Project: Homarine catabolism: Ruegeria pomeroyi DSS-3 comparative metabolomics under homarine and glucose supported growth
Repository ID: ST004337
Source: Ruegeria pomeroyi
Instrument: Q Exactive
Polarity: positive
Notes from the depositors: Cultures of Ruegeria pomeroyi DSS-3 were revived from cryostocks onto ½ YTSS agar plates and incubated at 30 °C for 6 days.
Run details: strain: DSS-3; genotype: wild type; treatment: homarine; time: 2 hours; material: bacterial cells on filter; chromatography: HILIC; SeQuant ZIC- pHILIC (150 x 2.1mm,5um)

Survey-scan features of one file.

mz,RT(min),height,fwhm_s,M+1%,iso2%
160.0606,3.71,7.7e4,30,-,-
218.9365,3.71,1.9e4,73,-,-
124.1034,3.71,1.7e4,77,-,-
352.2595,3.71,1.6e4,143,-,-
224.1645,3.74,2.1e4,115,-,-
289.1143,3.74,1.9e4,49,-,-
371.3633,3.75,1.6e4,97,-,-
141.0659,3.77,1.2e5,21,-,-
282.1197,3.78,2.0e4,29,-,-
182.0813,3.78,2.0e4,55,-,-
116.0709,3.83,8.8e4,26,-,-
276.1079,3.83,6.3e4,24,-,-
209.1022,3.83,2.9e4,22,-,-
302.1475,3.85,2.1e4,45,-,-
209.1538,3.85,2.1e4,86,-,-
424.3634,3.85,1.7e4,40,-,-
139.0503,3.86,2.8e4,19,-,-
148.0950,3.88,1.9e4,49,-,-
366.3732,3.91,1.8e4,19,-,-
218.0728,3.93,2.6e4,22,-,-
191.0704,3.96,1.6e4,6,-,-
69.0455,4.01,3.2e4,33,-,-
391.9606,4.01,2.0e4,78,-,-
334.3106,4.01,1.6e4,14,-,-
151.1231,4.04,1.9e4,116,-,-
335.1579,4.04,1.7e4,30,-,-
228.2323,4.05,6.5e4,92,-,-
216.0493,4.05,2.6e4,19,-,-
199.1694,4.05,2.4e4,118,-,-
112.0873,4.08,1.9e5,4,-,-
140.0819,4.08,1.6e5,4,-,-
110.0717,4.08,1.2e5,4,-,-
85.0767,4.08,1.0e5,4,-,-
128.0820,4.08,6.6e4,5,-,-
117.0662,4.08,6.2e4,4,-,-
89.0715,4.08,6.2e4,4,-,-
115.0869,4.08,5.3e4,5,-,-
152.0819,4.08,4.9e4,6,-,-
154.0976,4.08,4.6e4,7,-,-
256.2635,4.08,4.5e4,216,-,-
